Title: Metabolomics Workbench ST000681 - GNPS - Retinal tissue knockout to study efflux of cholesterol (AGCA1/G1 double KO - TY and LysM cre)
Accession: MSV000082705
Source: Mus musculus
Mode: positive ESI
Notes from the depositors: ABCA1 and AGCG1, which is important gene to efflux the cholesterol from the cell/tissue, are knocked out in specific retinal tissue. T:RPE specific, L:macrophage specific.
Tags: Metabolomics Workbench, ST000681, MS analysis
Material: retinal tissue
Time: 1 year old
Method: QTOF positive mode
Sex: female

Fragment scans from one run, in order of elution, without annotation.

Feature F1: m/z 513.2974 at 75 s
strong (>30%): 449.3484 481.1996 501.2976
medium (5-30%): 59.0629 361.0891 449.1915 449.2988 501.3858 513.3025
weak (<5%): 71.0612 231.1037 243.0190 249.1163 309.2462 327.1993 357.1430 357.1891 357.2556 432.1767 453.1678 454.2426 481.2723 481.3259 499.6996 501.2012

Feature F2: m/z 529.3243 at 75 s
strong (>30%): 59.0641 449.3474 481.1996 501.2973 513.2994 529.3278
medium (5-30%): 388.2853 417.1584 449.1795 449.2076 454.2312 481.2848 513.3650 513.4194
weak (<5%): 231.1028 309.2435 357.2674 387.2947 432.1662 432.1825 449.2858 449.3904 470.2126 501.3673 501.3904 513.1698 513.1954 513.2408

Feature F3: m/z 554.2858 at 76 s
strong (>30%): 413.2713 449.3459 481.2022 501.2977 529.3269 542.3351 542.4264 554.2885
medium (5-30%): 133.0879 371.2313 388.2880 449.1818 513.2957 513.4084 525.1788 525.4056 542.3082
weak (<5%): 119.0838 177.1135 249.1180 283.1797 386.2843 449.2019 483.2334 501.3795 513.3524 537.4020 542.2160

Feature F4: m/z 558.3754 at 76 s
strong (>30%): 371.2267 413.2700 481.1992 501.2975 529.3292 542.4267 554.2864 558.3758
medium (5-30%): 88.1144 119.0846 388.2878 449.1852 449.3516 454.2354 483.2440 513.3023 513.3337 513.3920 525.1918 525.3883 525.4147 529.4042 542.2631 542.3136 542.3364 542.3651 554.4008 554.4479

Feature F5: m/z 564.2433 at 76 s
strong (>30%): 133.0645 413.1955 413.2692 503.1878 529.3230 542.4248 554.2860 558.4025
medium (5-30%): 119.0854 279.1240 371.2254 395.1805 449.1821 449.3476 481.1982 501.2910 501.3153 503.2102 513.2855 513.3284 521.2006 525.1769 525.3850 525.4131 542.3412 542.4554 547.2711 558.3664

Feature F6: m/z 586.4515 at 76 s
strong (>30%): 413.2010 564.2535 586.4490
medium (5-30%): 133.0651 133.0851 177.1137 279.1257 371.2353 413.2700 415.2575 449.3460 481.1954 501.2955 503.1829 525.1864 529.3272 542.4213 547.2623 554.2887 558.3799 558.4066 564.3566
weak (<5%): 184.0735 513.3092 521.2039 525.4109 554.3171 569.4238

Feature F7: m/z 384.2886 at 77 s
strong (>30%): 88.1131 302.1460 367.2733 384.2918
medium (5-30%): 59.0514 59.0644 133.0648 134.0679 135.1146 175.1343 191.1787 232.1023 233.1730 250.1121 331.2616 366.3103
weak (<5%): 117.0666 117.0970 119.0864 143.0917 149.1280 159.1151 231.0973 301.1413 331.3141 348.3163 349.2284 349.2943

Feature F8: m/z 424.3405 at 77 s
strong (>30%): 367.2694 384.3347 424.3412
medium (5-30%): 239.1474 302.1455 384.1773 384.2759 384.2955
weak (<5%): 85.0293 133.0637 133.0861 143.1024 144.0995 159.1135 175.1287 175.1383 177.1121 231.1016 233.1752 250.1145 331.2840 351.0920 366.3192 384.2143 384.3690 407.1588 407.3222 407.3552

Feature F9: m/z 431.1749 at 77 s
strong (>30%): 431.1757
medium (5-30%): 223.0520 367.2711 375.1141 384.3370 424.3432
weak (<5%): 57.0732 59.0630 147.0211 147.1162 149.0403 159.0797 213.1631 215.1446 239.1469 241.0622 243.0182 243.1758 271.2050 279.1170 297.1215 319.0495 335.1794 407.3337 407.3528 424.1975 424.2584 424.2896

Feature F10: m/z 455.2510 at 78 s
strong (>30%): 431.1732
medium (5-30%): 59.0630 119.0864 223.0522 375.1136 424.3421 455.2516
weak (<5%): 243.0189 271.2072 279.1154 283.1748 284.1793 319.0498 335.1723 384.3313 431.2617

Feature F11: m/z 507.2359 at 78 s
strong (>30%): 431.1739 455.1675 455.2496
medium (5-30%): 59.0636 319.0529 375.1128 424.3373 438.3494 455.3290 455.3675 455.3878 507.2349
weak (<5%): 119.0864 133.0855 223.0526 243.0165 271.2046 279.1173 283.1781 284.1737 284.1905 367.2645 384.3302 431.2755 431.3290 438.3722 455.3066 490.2375

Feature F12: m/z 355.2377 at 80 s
strong (>30%): 332.3295
medium (5-30%): 59.0627 149.0237 240.2678 279.1651 297.2422
weak (<5%): 119.0854 149.0597 159.1130 205.0907 249.1618 299.1317 314.2128 315.2469 332.2689

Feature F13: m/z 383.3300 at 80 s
strong (>30%): 371.1990
medium (5-30%): 159.0196 215.0820 301.1411 332.3285 383.3317
weak (<5%): 133.0641 355.2316 371.2762

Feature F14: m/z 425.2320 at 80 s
strong (>30%): 371.1991 383.3310
medium (5-30%): 133.0653 159.0195 215.0810 301.1440 332.3332
weak (<5%): 135.0815 141.0893 249.1157 291.1640 383.2313 383.2651

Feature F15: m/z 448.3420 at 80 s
strong (>30%): 371.1974 383.3306 431.1729 448.3386
medium (5-30%): 133.0646 215.0840 223.0529 301.1404 319.0483 332.3312 335.1762 375.1136 425.2242
weak (<5%): 147.1151 159.0210 177.1244 213.1594 215.1391 249.1143 291.1614 371.2867 383.1835 383.2201 383.2639 425.1519 425.2940 425.3461 425.3743

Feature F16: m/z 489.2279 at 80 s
strong (>30%): 59.0632 371.2005 431.1740 448.3431 489.2266
medium (5-30%): 119.0849 120.0889 223.0506 271.2021 279.1146 301.1463 332.3275 375.1116 383.3287 416.2126 425.2371 472.2783
weak (<5%): 135.0810 136.0843 215.0833 215.1434 319.0515 335.1729 383.1432 425.1431 425.2743 425.3025 425.3463

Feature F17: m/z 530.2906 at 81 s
strong (>30%): 371.1985 431.1775 448.3412 489.2317 530.2947
medium (5-30%): 59.0647 88.1118 223.0555 269.2360 301.1392 319.0456 332.3303 375.1130 383.3336 389.2679 416.2208 472.2783 489.3014
weak (<5%): 119.0866 133.1008 215.0798 243.0174 271.2057 335.1711 425.2181 425.2691 425.3536 489.3814

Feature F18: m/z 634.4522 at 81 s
strong (>30%): 184.0736 610.3458 634.4501
medium (5-30%): 133.0856 291.2301 371.1982 389.2690 431.1736 448.3441 489.2256 530.2826 530.3303 617.4281
weak (<5%): 88.1119 177.1119 247.2084 332.3351 375.1127 383.3271 472.2770 489.2958 489.3328 491.2939

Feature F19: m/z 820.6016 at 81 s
strong (>30%): 678.4796 776.5735 820.5987
medium (5-30%): 591.3592 610.3472 634.4438 635.3867
weak (<5%): 133.0864 177.1110 617.4293 661.4512

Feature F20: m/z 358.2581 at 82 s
strong (>30%): 149.0232 281.2091 309.2046
medium (5-30%): 133.0659 133.1006 145.1024 165.0547 193.1212 205.0852 221.1150 253.1432 271.1563 292.9894 313.1410 313.2320 341.0956 341.2632 358.2608
weak (<5%): 72.0821 115.0413 151.1140 161.1032 175.1127 179.1045 257.2072 269.2620 313.1595 323.2693

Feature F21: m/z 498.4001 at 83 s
strong (>30%): 184.0734 400.3397 496.3407
medium (5-30%): 327.2033 481.3687 498.4022
weak (<5%): 133.0858 358.3718 478.3343

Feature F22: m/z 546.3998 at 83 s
strong (>30%): 184.0724 496.3383 498.4011 529.3672 546.3998
medium (5-30%): 133.0865 177.1133 291.2320 327.2027 400.3423 403.2358 481.3726 498.3426
weak (<5%): 89.0603 121.0660 165.0906 185.0742 186.0778 221.1390 247.2071 335.2640 478.3207 496.2317 528.3461

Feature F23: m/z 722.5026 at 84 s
strong (>30%): 688.5198
medium (5-30%): 503.3035 590.4249 722.4998
weak (<5%): 133.0860 177.1106 546.3962 573.4023

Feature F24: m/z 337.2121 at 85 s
strong (>30%): 59.0635 149.0240
medium (5-30%): 150.0275 337.2094
weak (<5%): 205.0823 206.0882 280.1710 297.1667

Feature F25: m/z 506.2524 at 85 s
strong (>30%): 454.1704 485.3511 489.2303 502.3735
medium (5-30%): 105.0703 119.0502 165.0932 177.1129 247.2058 249.1104 283.1743 291.2309 359.2075 361.2744 369.1742 391.1377 391.2818 413.2736 437.3444 454.2986 454.3777 485.2949 502.2859 502.3058 506.2596
weak (<5%): 147.0811 189.1685 337.2397

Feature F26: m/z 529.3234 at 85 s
strong (>30%): 485.3515 489.2301 502.2994 502.3764 529.3295
medium (5-30%): 59.0631 189.1642 209.1168 249.1142 283.1740 291.2309 313.2773 337.2709 359.2086 361.2740 365.2626 369.1814 388.2904 391.1885 437.3512 454.1681 454.3743 485.3015 506.2314 506.2594 506.3344
weak (<5%): 361.2921 454.3938

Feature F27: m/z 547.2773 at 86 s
strong (>30%): 59.0630 485.3484 489.2349 502.3757 529.3262 530.3782 547.2805
medium (5-30%): 119.0864 133.0849 184.0744 249.1129 283.1791 291.2306 337.2106 359.2067 361.2690 369.1696 388.2957 404.2288 437.3495 454.1680 454.2700 454.3781 486.3455 502.3044 506.2562 529.1489 529.4355

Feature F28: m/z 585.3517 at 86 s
strong (>30%): 547.2718 547.4001 564.2969
medium (5-30%): 59.0634 119.0850 133.0668 279.1238 413.1957 427.1671 485.3408 489.2235 502.3095 502.3724 530.3786 547.3565 564.1866 564.3499 585.3533
weak (<5%): 184.0748 359.2075 369.1640 388.2947 454.1710 506.2629 529.3057 529.3208 529.3586 564.3857

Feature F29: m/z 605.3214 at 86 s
strong (>30%): 415.2539 600.4695
medium (5-30%): 605.3204
weak (<5%): 59.0634 133.0872 177.1124 547.2745 583.4426 585.2318

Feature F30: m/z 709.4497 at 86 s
strong (>30%): 644.4952
medium (5-30%): 459.2826 600.4711 605.4284 709.4514
weak (<5%): 133.0859 177.1121 415.2561 627.4645

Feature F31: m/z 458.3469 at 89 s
strong (>30%): 315.1797 377.1727 431.1764 441.3260 458.3474
medium (5-30%): 121.0646 133.0839 165.0914 223.0472 239.1509 259.1575 271.2071 301.1450 317.1152 319.0496 335.2706 355.1898 375.1136 393.3237 403.2422 403.2991 403.3910 403.4092 410.3354 431.2225 431.2509 431.2852 441.2258

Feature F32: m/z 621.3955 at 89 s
strong (>30%): 301.1419 621.3990
medium (5-30%): 431.1778 441.3237 458.3488 579.2962 579.3674
weak (<5%): 315.1799 343.2163 377.1669 403.2281 410.2819 410.3507 431.2644 431.4099 562.2888 579.5335

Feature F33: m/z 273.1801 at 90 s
strong (>30%): 133.0665 189.1265 273.1792
medium (5-30%): 143.0679 231.1270 256.2267
weak (<5%): 57.0723 59.0597 115.0714 131.0683 135.0767 137.0689 199.1440

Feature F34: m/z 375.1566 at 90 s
strong (>30%): 157.1012 173.0571 189.1275 314.3442 361.1779
medium (5-30%): 133.0652 142.0788 149.0237 164.0813 219.0571 225.0896 297.2450 339.1993 339.2476 361.2718 375.1533
weak (<5%): 141.0737 149.0300 163.0780 191.0781 273.1823 279.1614 279.2384 294.2519 312.2191 339.2314 339.2632 344.2833

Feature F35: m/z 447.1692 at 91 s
strong (>30%): 301.1394 314.3406 361.1799 383.3267 447.1688
medium (5-30%): 147.1165 157.1005 173.0588 189.1270 225.0842 249.1441 259.0074 267.1672 273.1788 303.1780 345.2073 375.1641 375.2429 383.2681
weak (<5%): 285.1714 300.1505 335.1707 339.2306 345.1916 383.1083 383.1647 383.2259 387.2339

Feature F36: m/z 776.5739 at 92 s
strong (>30%): 371.2263 556.4440 561.3983 776.5717
medium (5-30%): 539.4186 561.3013 591.3572
weak (<5%): 133.0855 177.1093 283.2252 522.3580 534.2977

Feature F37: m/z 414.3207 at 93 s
strong (>30%): 358.3676 400.3421
medium (5-30%): 271.1559 341.0924 341.2689 397.2984 414.3257
weak (<5%): 121.0660 133.0634 165.0895 291.2314 358.2710 383.2213 397.2021 397.3246

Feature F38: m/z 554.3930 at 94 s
strong (>30%): 459.2500 496.3401 512.4161 518.3213 546.3764
medium (5-30%): 184.0735 327.2045 554.3969
weak (<5%): 313.2740 381.3053 478.3345 495.3837 529.3738

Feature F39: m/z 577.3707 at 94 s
strong (>30%): 496.3405 518.3214 577.3734
medium (5-30%): 184.0729 459.2500 512.4161 546.3554 546.3947 554.3982
weak (<5%): 313.2740 327.2006 403.2441 413.2982 478.3267 478.3488 487.2640 518.3879 519.3222 528.3452 529.3665 529.3918 546.3017 575.5410

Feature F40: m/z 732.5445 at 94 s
strong (>30%): 688.5210 732.5466
medium (5-30%): 503.3036 577.3688
weak (<5%): 133.0856 177.1127 459.2515 496.3426 518.3233 547.3313 671.5030

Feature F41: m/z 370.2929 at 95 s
strong (>30%): 157.1009 346.2742
medium (5-30%): 142.0773 199.1717 203.1430 227.1296 287.2211 370.2964
weak (<5%): 121.0655 133.0629 133.1008 141.0693 161.1343 165.0921 185.1336 189.1141 203.1095 269.2543 273.2129 304.2588 329.0070 329.2715

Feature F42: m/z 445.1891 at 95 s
strong (>30%): 157.1014 346.2754 445.1933
medium (5-30%): 59.0625 142.0768 199.1662 203.1445 223.0529 227.1282 370.2975 389.1297
weak (<5%): 57.0728 141.0678 170.1124 203.1066 215.1395 271.2088 273.2097 287.1425 287.2183 304.2459 329.0094 333.0640 346.2189 353.2658 353.2968 370.2184 370.2531

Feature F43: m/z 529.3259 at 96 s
strong (>30%): 283.1756 468.3909
medium (5-30%): 133.0868 177.1136 445.1931 451.3638 529.3262
weak (<5%): 59.0631 239.1497 346.2823 445.2997

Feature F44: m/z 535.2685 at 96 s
strong (>30%): 468.3904 533.3440
medium (5-30%): 59.0631 283.1756 451.3641
weak (<5%): 445.1960 476.2254 529.3245 529.3795 533.2538

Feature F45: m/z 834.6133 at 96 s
strong (>30%): 644.4964 834.6158
medium (5-30%): 133.0858 177.1129 415.2588 459.2804 600.4651 605.4193 635.3876
weak (<5%): 627.4666

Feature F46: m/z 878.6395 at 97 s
strong (>30%): 644.4906 834.6161 878.6401
medium (5-30%): 459.2809 600.4692 605.4220 635.3857 679.4085
weak (<5%): 133.0863 177.1129 415.2551 627.4641

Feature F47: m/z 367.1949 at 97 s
strong (>30%): 367.1928
medium (5-30%): 88.1134 89.1166 351.2310
weak (<5%): 56.9668 59.0630 119.0208 127.0863 133.0359 133.0646 137.0312 157.1277 173.1339 175.0346 189.0334 191.1389 197.0484 201.1289 215.0622 219.0688 227.0608 293.1924 322.3097 351.1024 351.1200 351.1848 351.2836 351.3032

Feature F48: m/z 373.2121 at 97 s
strong (>30%): 367.1978 373.2112
medium (5-30%): 159.1184 160.1196 351.2300
weak (<5%): 133.0659 134.0689 227.0580 351.2846 356.1928 367.2484

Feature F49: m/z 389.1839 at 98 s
strong (>30%): 367.1927 373.2104
medium (5-30%): 351.2316 389.1884
weak (<5%): 59.0620 133.0671 159.1182 160.1199 367.2787

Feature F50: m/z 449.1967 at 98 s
strong (>30%): 367.1961 373.2135 389.1859 449.1973
medium (5-30%): 351.2235 367.2873 389.2518
weak (<5%): 59.0635 159.1164 160.1199 351.2388 367.2445 373.3130 389.1441 389.2776 432.2104

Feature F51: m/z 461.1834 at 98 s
strong (>30%): 313.2720 367.1958 373.2109 449.1989 454.1722 454.2922
medium (5-30%): 389.1779 389.1989 389.2442 393.2390 405.1209 433.1518 436.2770 461.1768
weak (<5%): 59.0619 223.0595 271.2080 279.1133 282.2736 282.2897 321.0229 351.2168 356.1871 367.2430 372.3316 377.0842 449.3135 449.3545
